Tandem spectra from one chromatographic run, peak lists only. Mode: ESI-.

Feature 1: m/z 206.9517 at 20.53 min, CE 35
strong (>30%): 206.9518
medium (5-30%): 132.9833
weak (<5%): 74.9925 188.9411

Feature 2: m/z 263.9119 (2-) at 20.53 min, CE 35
strong (>30%): 215.9372 224.9424 225.4426 237.9321 238.4321 250.9223 259.4273 259.9262
medium (5-30%): 202.9470 216.4374 250.4113 251.4223 263.9112 272.9167

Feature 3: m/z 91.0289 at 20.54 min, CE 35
strong (>30%): 91.0289
medium (5-30%): 50.0024 64.0181 74.9896
weak (<5%): 59.9661 73.1079

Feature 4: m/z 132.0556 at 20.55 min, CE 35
strong (>30%): 67.0289 91.0289 105.0446 132.0556
medium (5-30%): 64.0180 65.0133 74.9925 81.0446

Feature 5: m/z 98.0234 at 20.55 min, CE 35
strong (>30%): 98.0235
weak (<5%): 53.9586 61.9471 66.0086 70.0286 80.0131

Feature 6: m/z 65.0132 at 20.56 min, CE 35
strong (>30%): 65.0133
weak (<5%): 64.0054 64.9691

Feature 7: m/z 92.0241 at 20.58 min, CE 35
strong (>30%): 65.0133 92.0241
medium (5-30%): 50.0024

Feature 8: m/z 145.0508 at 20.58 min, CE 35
strong (>30%): 118.0399 145.0510
medium (5-30%): 65.0133 77.0132
weak (<5%): 64.0180

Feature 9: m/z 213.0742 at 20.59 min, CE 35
strong (>30%): 213.0779
medium (5-30%): 63.9612 64.9690 147.0998 149.1155
weak (<5%): 65.9684 92.0493 93.0527 136.0427 137.0462 141.0005 142.0041 148.1123 157.0152

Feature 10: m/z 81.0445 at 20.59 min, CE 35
strong (>30%): 81.0446
medium (5-30%): 65.0133
weak (<5%): 63.9613 64.0180 76.0448

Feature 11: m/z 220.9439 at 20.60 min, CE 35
strong (>30%): 74.9925
medium (5-30%): 74.9560 81.8837 147.0821 175.8841 185.9594 190.9741 194.9580 194.9663 203.2473 207.9472 207.9552 216.9537 220.9448

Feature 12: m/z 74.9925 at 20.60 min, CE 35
strong (>30%): 74.9925

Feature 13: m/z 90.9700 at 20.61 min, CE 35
strong (>30%): 90.9701
medium (5-30%): 50.0024 74.9895
weak (<5%): 55.0699 59.9661 64.0180 75.9610 87.9698

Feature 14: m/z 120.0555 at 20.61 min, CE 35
strong (>30%): 120.0556
medium (5-30%): 94.9918
weak (<5%): 64.0663 65.0133 65.9973 76.0041 79.0289 92.0242 93.0081 93.0446 94.0398 101.1394 105.0319

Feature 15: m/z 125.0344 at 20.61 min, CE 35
strong (>30%): 67.0290 125.0346
medium (5-30%): 58.0285 65.9973 77.0555 82.0397 106.1185

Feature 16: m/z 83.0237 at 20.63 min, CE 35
strong (>30%): 83.0238
weak (<5%): 65.0134 68.0003

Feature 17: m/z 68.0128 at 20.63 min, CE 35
strong (>30%): 50.0024 68.0129
weak (<5%): 65.9973

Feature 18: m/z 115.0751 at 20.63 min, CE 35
strong (>30%): 74.9926 115.0753
medium (5-30%): 59.0126 65.0133 71.0127 71.0490 73.0395 89.0132
weak (<5%): 83.0036 88.9657

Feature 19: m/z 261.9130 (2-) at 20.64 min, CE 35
strong (>30%): 235.9336 244.9391 257.9286 258.4291 261.9133 270.9180
medium (5-30%): 74.9926 222.9435 224.9425 231.9493 236.4343 245.4393 271.4194 428.8826

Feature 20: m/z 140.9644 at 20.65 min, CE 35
strong (>30%): 74.9926
medium (5-30%): 63.9612

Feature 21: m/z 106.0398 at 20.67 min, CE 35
strong (>30%): 106.0399
medium (5-30%): 64.0180 65.0133
weak (<5%): 79.0289

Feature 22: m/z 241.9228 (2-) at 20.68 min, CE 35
strong (>30%): 74.9926 215.9434 228.9330 229.4332 241.9226
medium (5-30%): 66.4725 78.9985 202.9536 224.9591 228.9442 229.4451 250.4403 250.9390 330.9361

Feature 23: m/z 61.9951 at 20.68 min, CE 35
strong (>30%): 61.9871 61.9952
weak (<5%): 60.9919

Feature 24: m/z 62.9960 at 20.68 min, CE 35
strong (>30%): 62.9961

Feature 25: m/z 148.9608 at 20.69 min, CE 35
strong (>30%): 74.9925 148.9608
weak (<5%): 106.0399

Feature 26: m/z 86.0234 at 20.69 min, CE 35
strong (>30%): 86.0235
weak (<5%): 51.9349 59.0891 83.9874 84.0461

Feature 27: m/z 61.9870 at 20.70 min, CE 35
strong (>30%): 61.9872 61.9952
weak (<5%): 60.9919

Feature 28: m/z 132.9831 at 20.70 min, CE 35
strong (>30%): 132.9833
medium (5-30%): 74.9926
weak (<5%): 65.0133 67.0288 82.0396 91.0289 92.0241 92.0323 93.0002 105.0447 106.0398

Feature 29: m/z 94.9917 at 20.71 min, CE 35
strong (>30%): 76.9688 94.9918

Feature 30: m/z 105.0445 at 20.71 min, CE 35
strong (>30%): 105.0446
medium (5-30%): 64.0181 65.0133
weak (<5%): 52.9088 76.9902

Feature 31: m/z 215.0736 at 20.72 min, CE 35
strong (>30%): 215.0738
medium (5-30%): 65.9571 66.9649 144.0082 147.1000 148.9610 149.1156
weak (<5%): 92.0493 93.0527 132.9836 138.0387 142.9966 143.9998 174.9405

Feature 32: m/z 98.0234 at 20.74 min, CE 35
strong (>30%): 98.0235
weak (<5%): 50.0037 58.0619 66.0085 70.0203 70.0285 80.0129 80.0241

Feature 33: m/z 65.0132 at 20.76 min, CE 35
strong (>30%): 65.0133
weak (<5%): 64.0054

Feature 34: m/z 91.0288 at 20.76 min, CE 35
strong (>30%): 74.9895 91.0289
medium (5-30%): 50.0024
weak (<5%): 64.0180

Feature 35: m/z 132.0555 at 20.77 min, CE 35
strong (>30%): 67.0289 91.0289 105.0446 132.0556
medium (5-30%): 64.0180 65.0133 74.9925 81.0446
weak (<5%): 50.0024 93.0000

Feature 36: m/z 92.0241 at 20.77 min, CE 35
strong (>30%): 65.0133 92.0241
medium (5-30%): 50.0024

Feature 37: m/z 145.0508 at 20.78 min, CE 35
strong (>30%): 118.0399 145.0510
medium (5-30%): 65.0133 77.0133
weak (<5%): 64.0180

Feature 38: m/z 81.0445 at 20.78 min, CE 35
strong (>30%): 81.0446
medium (5-30%): 65.0133
weak (<5%): 53.0522 63.9097 64.0180 77.9538

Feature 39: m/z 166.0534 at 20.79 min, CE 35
strong (>30%): 79.9561 166.0536
medium (5-30%): 74.9926 81.0446 82.0399 97.0394 124.0504
weak (<5%): 58.0287 65.0133 82.0287 109.0395 123.0552 125.0344 139.0503

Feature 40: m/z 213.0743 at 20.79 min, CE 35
strong (>30%): 213.0779
medium (5-30%): 63.9612 64.9690 147.0998 149.1155
weak (<5%): 92.0493 93.0527 136.0428 137.0463 141.0005 142.0042 148.1122 156.0115 157.0151

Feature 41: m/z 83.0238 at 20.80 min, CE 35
strong (>30%): 83.0238
weak (<5%): 65.0132 65.9973

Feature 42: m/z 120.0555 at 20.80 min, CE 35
strong (>30%): 120.0556
medium (5-30%): 94.9918
weak (<5%): 51.9405 65.0133 65.9973 73.9118 77.0131 79.0290 92.0244 93.0082 93.0444 102.9221 105.0321

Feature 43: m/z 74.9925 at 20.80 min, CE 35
strong (>30%): 74.9926

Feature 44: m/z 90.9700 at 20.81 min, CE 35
strong (>30%): 90.9701
medium (5-30%): 50.0024 74.9895
weak (<5%): 59.9661 64.0056 64.0180 65.0134 72.9599

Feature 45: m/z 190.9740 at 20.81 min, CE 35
strong (>30%): 190.9742
weak (<5%): 74.9926 90.9700 108.0555 132.9833 134.9809 150.9585 164.9385 172.9635

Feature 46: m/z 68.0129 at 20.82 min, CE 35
strong (>30%): 50.0024 68.0129
weak (<5%): 65.9973

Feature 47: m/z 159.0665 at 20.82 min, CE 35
strong (>30%): 65.0133 74.9926 78.9177 106.0399 132.0557 159.0667
medium (5-30%): 76.9901 89.0133 91.0289 93.0527 118.0400 119.0478 132.0194 133.0397

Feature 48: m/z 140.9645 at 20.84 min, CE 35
strong (>30%): 74.9925
medium (5-30%): 63.9612

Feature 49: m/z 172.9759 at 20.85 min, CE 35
strong (>30%): 74.9925 132.9832 154.9589 172.9760
medium (5-30%): 65.0133 90.9701 91.0289 119.0240 132.0556 146.0350 146.0713
weak (<5%): 105.0446 106.0398 131.0352

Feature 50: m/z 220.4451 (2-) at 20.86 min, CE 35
strong (>30%): 74.9926 233.9342
medium (5-30%): 82.0399 123.7278 185.9599 190.9743 194.9575 194.9661 198.9491 207.9474 207.9557 216.9535 233.9064 314.9372

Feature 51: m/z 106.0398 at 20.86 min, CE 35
strong (>30%): 106.0398
medium (5-30%): 64.0180 65.0133

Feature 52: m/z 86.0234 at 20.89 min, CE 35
strong (>30%): 86.0235
weak (<5%): 50.5581 51.8359 52.9335 58.7189 59.6771 60.0446 60.6182 73.1904

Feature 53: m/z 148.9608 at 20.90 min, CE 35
strong (>30%): 74.9925 148.9609
weak (<5%): 106.0399

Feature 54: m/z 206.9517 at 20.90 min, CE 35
strong (>30%): 206.9520
medium (5-30%): 132.9834
weak (<5%): 74.9926

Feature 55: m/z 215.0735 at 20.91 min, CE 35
strong (>30%): 215.0736
medium (5-30%): 65.9570 66.9648 147.0998 148.9608 149.1155
weak (<5%): 92.0493 93.0527 132.9833 138.0385 142.9964 143.9997 144.0080 174.9404

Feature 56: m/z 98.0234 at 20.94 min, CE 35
strong (>30%): 98.0235
weak (<5%): 59.0212 63.9093 66.0085 70.0286 80.0130 80.0242

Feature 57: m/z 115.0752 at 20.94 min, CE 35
strong (>30%): 73.0395 74.9926 115.0752
medium (5-30%): 59.0127 71.0127 71.0491 75.9547 89.0132
weak (<5%): 58.0286 64.0411 65.0136 97.9301

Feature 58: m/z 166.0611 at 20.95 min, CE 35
strong (>30%): 79.9561 124.0504
medium (5-30%): 58.0286 65.0133 74.9925 80.9640 81.0446 82.0285 82.0398 97.0394 109.0396 123.0555 125.0345 139.0502

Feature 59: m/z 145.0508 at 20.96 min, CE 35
strong (>30%): 118.0399 145.0510
medium (5-30%): 65.0133 77.0133
weak (<5%): 64.0180

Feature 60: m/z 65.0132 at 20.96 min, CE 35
strong (>30%): 65.0133
weak (<5%): 64.0055

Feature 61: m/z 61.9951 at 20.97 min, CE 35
strong (>30%): 61.9872 61.9952
weak (<5%): 60.9920

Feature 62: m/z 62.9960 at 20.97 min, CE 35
strong (>30%): 62.9961
weak (<5%): 60.9918

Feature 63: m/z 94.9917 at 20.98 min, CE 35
strong (>30%): 76.9688 94.9918

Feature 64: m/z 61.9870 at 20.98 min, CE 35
strong (>30%): 61.9871 61.9952
weak (<5%): 60.9919

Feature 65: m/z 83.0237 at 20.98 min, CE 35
strong (>30%): 83.0238
weak (<5%): 56.0005 65.0133 65.9973 68.0002

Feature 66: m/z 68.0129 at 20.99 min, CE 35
strong (>30%): 50.0024 68.0129
weak (<5%): 65.9973

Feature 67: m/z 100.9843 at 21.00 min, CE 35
strong (>30%): 56.9946 58.0286 60.9919 74.9925
medium (5-30%): 52.9233

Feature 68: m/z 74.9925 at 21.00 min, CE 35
strong (>30%): 74.9926

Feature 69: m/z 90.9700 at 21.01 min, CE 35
strong (>30%): 90.9701
medium (5-30%): 50.0024 74.9895
weak (<5%): 59.9660 64.0180 67.0145

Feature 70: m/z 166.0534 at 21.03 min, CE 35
strong (>30%): 79.9561 166.0536
medium (5-30%): 81.0446 82.0398 97.0395 123.0553 124.0505 125.0347
weak (<5%): 67.0289 74.9926 80.9641 109.0397 121.0397 139.0504

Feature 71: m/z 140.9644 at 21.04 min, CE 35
strong (>30%): 74.9926
weak (<5%): 63.9612

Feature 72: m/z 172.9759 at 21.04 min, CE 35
strong (>30%): 74.9926 132.9833 154.9589 172.9760
medium (5-30%): 65.0133 90.9701 119.0239 132.0557 146.0349
weak (<5%): 91.0289

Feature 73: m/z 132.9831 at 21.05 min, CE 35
strong (>30%): 132.9833
medium (5-30%): 74.9926
weak (<5%): 65.0133 67.0290 82.0398 91.0289 92.0243 93.0001 106.0400

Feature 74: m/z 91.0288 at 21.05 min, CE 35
strong (>30%): 74.9896 91.0289
medium (5-30%): 50.0024
weak (<5%): 59.9660 64.0180 69.9617

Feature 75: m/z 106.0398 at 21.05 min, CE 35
strong (>30%): 106.0398
medium (5-30%): 64.0180 65.0133
weak (<5%): 79.0289

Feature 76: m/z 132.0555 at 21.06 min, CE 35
strong (>30%): 67.0289 91.0289 105.0446 132.0557
medium (5-30%): 64.0179 65.0133 74.9926 81.0446
weak (<5%): 50.0023 58.0286 93.0001

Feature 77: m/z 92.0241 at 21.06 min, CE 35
strong (>30%): 65.0133 92.0242
medium (5-30%): 50.0024

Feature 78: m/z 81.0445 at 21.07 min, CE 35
strong (>30%): 81.0446
medium (5-30%): 65.0133
weak (<5%): 64.0180 70.8951 76.0281

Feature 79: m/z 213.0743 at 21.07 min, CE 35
strong (>30%): 213.0780
medium (5-30%): 63.9612 64.9690 147.0999 149.1155
weak (<5%): 92.0493 93.0527 136.0428 137.0463 141.0006 142.0041 148.1122 156.0114 157.0152

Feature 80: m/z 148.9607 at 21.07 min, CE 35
strong (>30%): 74.9925 148.9609
weak (<5%): 106.0400

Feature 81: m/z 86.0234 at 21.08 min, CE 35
strong (>30%): 86.0235
weak (<5%): 57.0184 59.0125 75.9451 76.0458 76.1076

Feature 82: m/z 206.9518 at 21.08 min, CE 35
strong (>30%): 206.9519
medium (5-30%): 132.9833
weak (<5%): 74.9926 188.9411

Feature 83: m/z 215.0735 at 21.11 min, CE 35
strong (>30%): 215.0735
medium (5-30%): 65.9570 66.9648 147.0998 148.9609 149.1155
weak (<5%): 92.0492 93.0526 132.9834 138.0385 142.9964 143.9996 144.0080 174.9401

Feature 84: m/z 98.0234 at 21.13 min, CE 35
strong (>30%): 98.0235
weak (<5%): 51.9686 66.0085 80.0242

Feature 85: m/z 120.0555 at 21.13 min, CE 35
strong (>30%): 120.0555
medium (5-30%): 65.0133 94.9917
weak (<5%): 50.9350 65.9973 68.0129 79.0288 87.0943 93.0082 93.0448 105.0319 118.0399

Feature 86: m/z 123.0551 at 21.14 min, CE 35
strong (>30%): 81.0446 123.0552
medium (5-30%): 58.0286 64.0180 65.0133 79.0289 82.0286 82.0398 96.0444
weak (<5%): 66.0085 67.0289 76.0041 76.0841

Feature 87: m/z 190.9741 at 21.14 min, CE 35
strong (>30%): 190.9742
weak (<5%): 90.9700 132.9833 150.9587 164.9386 172.9637

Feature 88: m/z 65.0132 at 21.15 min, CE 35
strong (>30%): 65.0133
weak (<5%): 64.0055

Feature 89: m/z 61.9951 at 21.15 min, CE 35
strong (>30%): 61.9872 61.9952
weak (<5%): 60.9919

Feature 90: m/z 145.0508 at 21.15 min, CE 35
strong (>30%): 118.0399 145.0509
medium (5-30%): 64.0180 65.0132 77.0133 104.0242

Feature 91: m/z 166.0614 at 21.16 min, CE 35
strong (>30%): 79.9561 124.0506
medium (5-30%): 58.0287 65.0133 67.0290 74.9926 81.0446 82.0399 83.0238 97.0395 109.0398 124.0870 125.0347 139.0501

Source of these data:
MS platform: Q Exactive
Study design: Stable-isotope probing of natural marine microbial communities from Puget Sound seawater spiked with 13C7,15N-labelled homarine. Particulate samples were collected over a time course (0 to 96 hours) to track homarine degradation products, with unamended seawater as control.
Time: 0 hours
Setting: Puget Sound seawater, 8 m depth, summer
Material: marine particulate matter on filter
Dose: 90 nM
Latitude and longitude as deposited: 48.15 N, 123.01 W
Treatment: 13C7,15N-labelled homarine
Method: HILIC negative mode DDA
Project: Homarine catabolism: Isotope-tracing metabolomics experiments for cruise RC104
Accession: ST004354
